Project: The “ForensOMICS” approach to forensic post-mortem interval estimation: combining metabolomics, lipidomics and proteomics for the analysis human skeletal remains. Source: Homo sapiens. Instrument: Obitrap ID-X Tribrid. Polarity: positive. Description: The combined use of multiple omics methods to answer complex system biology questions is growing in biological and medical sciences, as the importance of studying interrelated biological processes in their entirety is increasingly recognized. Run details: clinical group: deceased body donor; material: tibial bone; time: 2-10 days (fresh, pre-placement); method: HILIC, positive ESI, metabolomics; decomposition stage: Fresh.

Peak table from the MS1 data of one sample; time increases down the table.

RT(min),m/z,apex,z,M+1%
6.23,254.113,1.8e5,-,-
6.23,754.473,1.1e5,-,-
6.23,804.487,6.0e4,-,-
6.23,330.165,5.9e4,-,-
6.23,685.564,5.7e4,-,-
6.23,178.122,5.2e4,-,-
6.25,144.982,2.7e5,-,-
6.25,271.139,1.6e5,-,-
6.25,293.121,1.6e5,-,-
6.28,258.144,1.2e5,-,-
6.28,184.144,1.1e5,-,-
6.28,187.155,8.2e4,-,-
6.29,155.053,1.2e5,-,-
6.30,204.122,3.1e5,1,14
6.30,173.461,2.0e5,-,-
6.34,582.035,1.6e5,-,-
6.34,158.056,8.8e4,-,-
6.34,243.144,7.1e4,-,-
6.34,494.318,6.3e4,-,-
6.35,190.118,9.6e4,-,-
6.37,125.070,5.2e4,-,-
6.38,643.404,3.1e5,-,-
6.38,709.443,2.8e5,2,71
6.38,753.469,2.4e5,-,-
6.38,731.456,2.4e5,1,37
6.38,523.000,2.1e5,3,81
6.38,665.919,2.1e5,-,-
6.38,687.932,2.1e5,-,-
6.38,775.984,1.5e5,2,56
6.38,797.997,1.3e5,-,-
6.38,821.568,9.6e4,-,-
6.38,721.505,8.9e4,1,54
6.38,467.300,8.6e4,-,-
6.38,349.183,7.6e4,-,-
6.38,908.063,6.2e4,-,-
6.38,393.209,5.8e4,-,-
6.38,549.265,1.7e5,1,32
6.38,577.365,1.7e5,2,50
6.38,412.218,1.1e5,-,-
6.38,533.339,1.1e5,-,-
6.38,538.344,8.6e4,-,-
6.38,597.045,8.3e4,-,-
6.38,820.511,7.4e4,-,-
6.38,129.102,5.7e4,-,-
6.42,643.906,1.7e5,2,42
6.42,907.560,5.7e4,-,-
6.43,775.482,2.1e5,-,-
6.43,160.107,1.5e5,-,-
6.43,477.309,1.2e5,-,-
6.43,553.019,9.1e4,-,-
6.43,710.447,8.3e4,-,-
6.43,389.257,7.7e4,-,-
6.43,611.720,7.7e4,-,-
6.44,199.118,1.4e5,-,-
6.44,555.352,1.4e5,2,50
6.44,493.984,1.3e5,-,-
6.44,863.534,1.3e5,-,-
6.44,401.261,7.7e4,-,-
6.44,636.444,6.9e4,-,-
6.44,842.524,6.8e4,-,-
6.44,423.274,6.6e4,-,-
6.44,524.373,6.4e4,-,-
6.44,651.453,5.5e4,-,-
6.45,567.026,2.4e5,1,18
6.45,819.508,1.8e5,-,-
6.45,797.496,1.8e5,-,-
6.45,596.376,1.8e5,1,20
6.45,581.701,1.7e5,-,-
6.45,478.974,1.5e5,-,-
6.45,712.328,1.2e5,1,43
6.45,511.326,1.1e5,1,32
6.45,640.402,7.8e4,-,-
6.45,666.420,7.4e4,-,-
6.46,464.298,8.4e4,3,68
6.47,537.675,2.1e5,-,-
6.47,841.521,1.5e5,-,-
6.47,625.727,1.1e5,-,-
6.47,864.036,9.8e4,-,-
6.47,354.176,5.8e4,-,-
6.47,837.088,5.5e4,-,-
6.47,886.550,5.5e4,-,-
6.48,311.134,1.1e5,-,-
6.48,350.143,1.0e5,-,-
6.50,665.417,3.5e5,-,-
6.50,508.324,3.1e5,1,12
6.50,687.430,2.9e5,-,-
6.50,621.391,2.8e5,2,59
6.50,731.958,2.5e5,-,-
6.50,599.378,2.2e5,2,57
6.50,753.971,2.1e5,-,-
6.50,820.010,1.7e5,-,-
6.50,696.436,1.6e5,-,-
6.50,652.410,1.5e5,-,-
6.50,596.711,1.5e5,-,-
6.50,328.160,1.4e5,-,-
6.50,626.061,1.3e5,-,-
6.50,611.386,1.3e5,-,-
6.50,842.022,1.3e5,-,-
6.50,640.737,1.2e5,-,-
6.50,523.668,1.1e5,-,-
6.50,732.459,1.1e5,-,-
6.50,798.499,1.0e5,-,-
6.50,885.547,9.6e4,-,-
6.50,160.133,9.0e4,-,-
6.50,284.206,8.6e4,-,-
6.50,533.841,7.8e4,-,-
6.50,479.642,7.7e4,-,-
6.50,626.396,6.5e4,-,-
6.50,254.160,6.2e4,-,-
6.50,187.118,6.0e4,-,-
6.50,373.219,5.5e4,-,-
6.50,356.192,5.3e4,-,-
6.50,511.828,5.3e4,-,-
6.50,260.134,5.3e4,-,-
6.50,844.584,5.1e4,-,-
6.51,298.139,5.3e4,-,-
6.52,410.787,2.2e5,-,-
6.52,570.711,1.9e5,-,-
6.52,470.810,1.8e5,-,-
6.52,428.797,1.6e5,-,-
6.52,173.459,1.4e5,-,-
6.52,515.210,1.4e5,-,-
6.52,143.958,9.3e4,-,-
6.52,301.887,8.0e4,-,-
6.52,451.813,7.4e4,-,-
6.52,496.814,6.7e4,-,-
6.52,143.081,6.3e4,-,-
6.52,141.983,6.2e4,-,-
6.52,587.737,5.5e4,-,-
6.52,420.187,5.5e4,-,-
6.52,475.217,5.4e4,-,-
6.52,430.793,5.0e4,-,-
6.54,508.659,1.5e5,-,-
6.54,134.071,9.8e4,-,-
6.54,510.825,6.6e4,-,-
6.55,538.009,2.0e5,-,-
6.55,168.113,1.5e5,-,-
6.55,479.308,1.1e5,-,-
6.55,489.313,1.1e5,-,-
6.55,582.370,1.0e5,-,-
6.55,567.694,8.8e4,-,-
6.55,655.078,8.6e4,-,-
6.55,886.049,8.2e4,-,-
6.55,169.108,5.1e4,-,-
6.56,552.350,2.0e5,3,94
6.58,152.093,7.4e4,-,-
6.58,412.783,6.3e4,-,-
6.59,489.805,2.4e5,-,-
6.59,186.980,9.1e4,-,-
6.59,487.810,6.4e4,-,-
6.60,427.813,1.1e5,-,-
6.60,140.995,8.6e4,-,-
6.60,508.993,8.3e4,-,-
6.61,144.982,2.4e5,-,-
6.61,103.086,5.6e4,-,-
6.61,215.150,5.0e4,-,-
6.62,173.460,2.3e5,-,-
6.62,567.360,1.9e5,-,-
6.62,156.076,1.5e5,-,-
6.62,563.735,8.8e4,-,-
6.62,142.097,5.0e4,-,-
6.63,104.107,2.8e5,-,-
6.63,611.051,1.2e5,-,-
6.63,131.162,9.9e4,-,-
6.63,386.203,9.3e4,-,-
6.64,144.982,2.8e5,-,-
6.64,128.081,1.4e5,-,-
6.64,134.117,9.5e4,-,-
6.64,655.412,9.1e4,-,-
6.64,341.181,8.9e4,-,-
6.65,198.087,9.3e4,-,-
6.66,254.053,5.0e4,-,-
6.68,189.123,7.7e4,-,-
6.68,114.054,7.2e4,-,-
6.68,315.014,5.1e4,-,-
6.69,261.155,2.1e5,-,-
6.69,314.181,1.7e5,-,-
6.69,171.076,1.2e5,-,-
6.69,239.082,9.3e4,-,-
6.69,142.049,8.2e4,-,-
6.73,521.334,1.0e5,-,-
6.73,822.070,9.2e4,-,-
6.73,139.097,6.5e4,-,-
6.73,757.418,5.8e4,-,-
6.76,173.128,3.5e5,3,39
6.76,173.458,1.9e5,-,-
6.76,118.097,1.8e5,-,-
6.76,127.097,1.7e5,-,-
6.76,245.160,1.4e5,-,-
6.76,428.213,1.4e5,-,-
6.76,688.433,8.2e4,-,-
6.76,302.181,7.1e4,-,-
6.76,111.091,7.0e4,-,-
6.76,268.128,6.4e4,-,-
6.76,343.161,6.2e4,-,-
6.77,865.594,5.3e4,-,-
6.78,410.787,1.6e5,-,-
6.78,451.789,1.0e5,-,-
6.78,490.817,6.8e4,-,-
6.78,495.795,5.9e4,-,-
